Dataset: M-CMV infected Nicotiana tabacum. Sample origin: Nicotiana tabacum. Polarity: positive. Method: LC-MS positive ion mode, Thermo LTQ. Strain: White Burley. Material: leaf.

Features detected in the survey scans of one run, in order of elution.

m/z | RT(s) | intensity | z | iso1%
668.5 | 315 | 9.9e4 | - | -
376.4 | 315 | 8.3e4 | - | -
379.3 | 315 | 6.6e4 | 1 | 19
296.3 | 315 | 1.4e5 | - | -
86.8 | 316 | 2.3e5 | - | -
696.5 | 316 | 1.4e5 | - | -
235.3 | 316 | 9.8e4 | - | -
340.3 | 316 | 5.3e5 | 1 | 28
339.5 | 316 | 4.7e5 | - | -
671.6 | 316 | 3.2e5 | 1 | 31
345.5 | 316 | 2.8e5 | - | -
701.5 | 316 | 2.0e5 | 1 | 36
666.4 | 316 | 1.6e5 | 1 | 67
384.3 | 316 | 9.8e4 | 1 | 26
249.3 | 317 | 9.5e4 | 1 | 23
338.5 | 317 | 1.2e6 | - | -
697.2 | 317 | 3.1e5 | 1 | 32
674.8 | 317 | 1.1e5 | - | -
682.8 | 317 | 6.6e4 | 1 | 30
360.4 | 317 | 6.2e5 | 1 | 22
675.5 | 317 | 3.3e5 | 1 | 50
365.3 | 318 | 2.1e5 | 1 | 29
355.2 | 318 | 6.9e4 | - | -
255.4 | 319 | 1.2e6 | 1 | 16
277.3 | 319 | 1.1e5 | - | -
555.2 | 319 | 1.4e5 | 1 | 54
638.9 | 319 | 6.3e4 | - | -
279.1 | 319 | 3.7e6 | 1 | 18
301.3 | 319 | 8.0e5 | 1 | 17
579.0 | 319 | 7.8e5 | 1 | 27
509.4 | 319 | 2.2e5 | 1 | 31
504.2 | 319 | 1.8e5 | 1 | 32
573.9 | 319 | 1.3e5 | 1 | 40
573.0 | 319 | 1.2e5 | - | -
638.0 | 319 | 6.6e4 | - | -
271.3 | 320 | 1.3e5 | - | -
205.2 | 320 | 9.1e4 | - | -
329.4 | 320 | 6.7e4 | - | -
96.1 | 321 | 1.3e5 | - | -
289.3 | 321 | 1.1e5 | - | -
295.7 | 321 | 1.1e5 | - | -
399.3 | 322 | 9.1e4 | 1 | 24
404.3 | 323 | 2.9e5 | 1 | 26
409.5 | 323 | 1.9e5 | 1 | 29
699.6 | 324 | 9.3e5 | 1 | 39
694.2 | 324 | 4.8e5 | 1 | 37
767.2 | 324 | 8.5e4 | 1 | 57
289.3 | 325 | 2.8e6 | 1 | 33
329.4 | 325 | 1.6e6 | 1 | 24
635.2 | 325 | 9.5e5 | 1 | 40
559.5 | 325 | 3.0e5 | 1 | 35
634.5 | 325 | 2.5e5 | - | -
397.2 | 325 | 6.8e4 | 1 | 14
403.2 | 325 | 6.6e4 | - | -
271.3 | 325 | 8.6e5 | 1 | 24
306.2 | 325 | 3.3e5 | 1 | 28
303.4 | 325 | 2.0e5 | - | -
324.2 | 325 | 3.5e5 | 1 | 35
323.5 | 325 | 1.6e5 | - | -
931.9 | 325 | 1.1e5 | - | -
304.1 | 326 | 9.3e5 | 1 | 18
309.3 | 326 | 1.4e5 | 1 | 21
288.3 | 326 | 7.1e4 | - | -
287.2 | 326 | 6.4e4 | - | -
934.5 | 326 | 6.3e4 | 1 | 26
537.5 | 327 | 2.7e5 | 1 | 27
532.3 | 327 | 1.4e5 | 1 | 25
937.8 | 328 | 1.4e6 | 1 | 55
932.5 | 328 | 3.8e5 | 1 | 53
701.7 | 328 | 1.4e5 | 1 | 35
696.3 | 328 | 7.1e4 | - | -
268.2 | 328 | 6.7e4 | - | -
316.2 | 328 | 9.3e4 | 1 | 23
299.3 | 329 | 6.2e4 | - | -
289.3 | 329 | 1.8e6 | 1 | 19
329.4 | 329 | 9.6e5 | 1 | 25
635.3 | 329 | 7.2e5 | 1 | 45
271.4 | 329 | 6.0e5 | 1 | 20
306.1 | 329 | 5.6e5 | 1 | 19
634.7 | 329 | 8.9e4 | - | -
303.4 | 329 | 7.0e4 | - | -
577.5 | 329 | 6.1e4 | 1 | 42
794.4 | 330 | 1.9e5 | 1 | 46
799.8 | 330 | 4.2e5 | 1 | 51
379.2 | 331 | 2.1e5 | 1 | 29
612.4 | 331 | 1.2e5 | - | -
96.1 | 332 | 1.2e5 | - | -
289.3 | 332 | 9.7e4 | - | -
677.6 | 332 | 7.9e4 | 1 | 31
329.5 | 332 | 7.5e4 | - | -
423.4 | 332 | 6.1e4 | 1 | 32
764.4 | 333 | 1.3e6 | 1 | 41
769.8 | 333 | 1.2e6 | 1 | 45
885.7 | 333 | 7.0e5 | 1 | 55
585.7 | 333 | 1.1e5 | - | -
763.8 | 333 | 9.5e4 | - | -
325.5 | 335 | 9.8e4 | - | -
320.2 | 335 | 7.5e4 | - | -
332.2 | 337 | 1.2e5 | 1 | 27
907.7 | 337 | 3.1e5 | 1 | 64
699.7 | 339 | 1.3e5 | - | -
953.9 | 339 | 1.3e5 | - | -
959.8 | 340 | 2.2e6 | 1 | 54
954.5 | 340 | 5.9e5 | 1 | 55
444.3 | 340 | 1.6e5 | 1 | 27
536.2 | 340 | 1.7e5 | 1 | 50
874.9 | 340 | 8.8e4 | - | -
797.8 | 342 | 6.5e4 | 1 | 50
871.8 | 342 | 1.7e6 | 1 | 60
601.5 | 343 | 8.6e4 | 1 | 32
256.3 | 344 | 1.4e5 | 1 | 24
306.2 | 344 | 1.0e5 | 1 | 16
289.3 | 344 | 7.4e4 | - | -
311.3 | 344 | 6.7e4 | 1 | 14
888.8 | 344 | 6.6e4 | - | -
686.3 | 345 | 6.2e4 | 1 | 42
282.5 | 346 | 8.4e4 | 1 | 16
630.5 | 346 | 6.0e4 | 1 | 64
347.6 | 346 | 2.7e5 | - | -
612.5 | 346 | 1.7e5 | 1 | 47
681.7 | 346 | 7.6e4 | - | -
617.8 | 346 | 7.6e4 | 1 | 39
348.2 | 346 | 2.6e6 | 1 | 22
353.4 | 346 | 1.7e6 | 1 | 21
683.1 | 346 | 1.5e6 | 1 | 25
893.7 | 346 | 3.0e5 | 1 | 57
331.3 | 346 | 3.0e5 | 1 | 18
421.2 | 346 | 1.0e5 | - | -
947.0 | 346 | 8.8e4 | - | -
614.5 | 346 | 7.7e4 | - | -
949.1 | 346 | 6.2e4 | 1 | 67
340.5 | 349 | 8.0e4 | 1 | 31
756.7 | 350 | 2.5e5 | 1 | 49
779.8 | 350 | 2.0e5 | 1 | 34
766.5 | 351 | 7.1e4 | 1 | 76
771.8 | 352 | 2.4e5 | 1 | 39
782.8 | 352 | 2.1e5 | 1 | 52
804.7 | 352 | 1.0e5 | 1 | 64
429.5 | 352 | 8.1e4 | 1 | 27
778.8 | 353 | 1.7e5 | - | -
775.8 | 353 | 8.7e4 | 1 | 68
800.7 | 353 | 7.0e4 | 1 | 47
96.1 | 355 | 1.5e5 | - | -
551.5 | 356 | 1.8e5 | 1 | 37
568.6 | 356 | 1.1e5 | 1 | 47
432.3 | 356 | 8.1e4 | 1 | 33
599.5 | 356 | 7.9e4 | 1 | 43
437.6 | 356 | 7.3e4 | 1 | 35
680.2 | 358 | 7.7e4 | 1 | 61
683.8 | 358 | 6.4e4 | - | -
939.9 | 358 | 2.8e5 | 1 | 49
663.6 | 358 | 1.8e5 | 1 | 41
284.4 | 358 | 1.3e5 | 1 | 19
961.9 | 358 | 9.4e4 | 1 | 49
682.8 | 358 | 7.7e4 | - | -
613.7 | 360 | 9.9e4 | 1 | 38
792.5 | 360 | 2.0e6 | 1 | 41
391.2 | 360 | 3.3e5 | 1 | 21
791.7 | 360 | 2.7e5 | - | -
413.5 | 360 | 6.4e4 | 1 | 29
934.4 | 360 | 6.4e4 | - | -
797.8 | 361 | 1.8e6 | 1 | 46
376.2 | 362 | 2.6e6 | 1 | 23
381.5 | 362 | 1.5e6 | 1 | 22
739.1 | 362 | 1.4e6 | 1 | 42
714.4 | 362 | 5.8e5 | 1 | 36
738.0 | 362 | 4.5e5 | - | -
359.3 | 362 | 2.9e5 | 1 | 22
770.4 | 362 | 2.0e5 | 1 | 40
696.6 | 362 | 8.2e4 | 1 | 62
713.7 | 362 | 6.9e4 | - | -
775.8 | 363 | 5.3e5 | 1 | 40
769.9 | 363 | 7.1e4 | - | -
700.6 | 365 | 2.4e5 | 1 | 45
796.5 | 365 | 1.0e5 | - | -
801.8 | 366 | 7.6e5 | 1 | 49
742.6 | 366 | 1.6e5 | 1 | 36
736.8 | 366 | 3.2e5 | - | -
807.2 | 366 | 5.3e5 | - | -
411.2 | 366 | 1.0e5 | - | -
395.3 | 367 | 5.4e6 | 1 | 25
811.2 | 367 | 1.7e6 | 1 | 53
806.9 | 367 | 1.0e6 | - | -
417.5 | 367 | 3.8e5 | 1 | 29
810.4 | 367 | 2.6e5 | - | -
411.8 | 367 | 2.4e5 | - | -
808.5 | 367 | 6.9e4 | - | -
714.4 | 367 | 2.8e5 | 1 | 42
803.8 | 367 | 2.2e5 | - | -
809.8 | 367 | 7.4e4 | - | -
589.7 | 369 | 1.2e5 | 1 | 49
612.4 | 369 | 9.7e4 | 1 | 38
907.4 | 369 | 6.9e4 | 1 | 87
906.3 | 370 | 6.1e4 | 1 | 85
965.9 | 370 | 1.1e5 | 1 | 75
615.7 | 371 | 9.5e4 | 1 | 36
609.9 | 372 | 1.3e5 | - | -
610.5 | 372 | 7.7e5 | 1 | 37
931.8 | 373 | 5.8e5 | 1 | 57
926.4 | 373 | 3.1e5 | 1 | 54
931.2 | 373 | 6.2e4 | - | -
594.4 | 374 | 7.9e4 | 1 | 40
800.4 | 374 | 6.0e4 | 1 | 49
160.9 | 375 | 8.4e4 | - | -
742.5 | 375 | 7.8e4 | 1 | 33
747.8 | 375 | 6.4e4 | 1 | 46
768.5 | 375 | 1.3e5 | 1 | 66
773.8 | 375 | 9.8e4 | 1 | 53
638.6 | 376 | 8.3e4 | 1 | 55
780.7 | 377 | 5.2e5 | 1 | 49
199.0 | 379 | 7.9e4 | - | -
96.8 | 380 | 1.1e6 | - | -
95.5 | 380 | 6.5e4 | - | -
96.0 | 381 | 2.0e5 | - | -
181.9 | 382 | 9.6e4 | - | -
195.8 | 383 | 2.2e5 | - | -
198.1 | 385 | 8.8e4 | - | -
84.0 | 387 | 1.6e5 | - | -
116.0 | 387 | 1.0e5 | - | -
95.9 | 388 | 1.7e5 | - | -
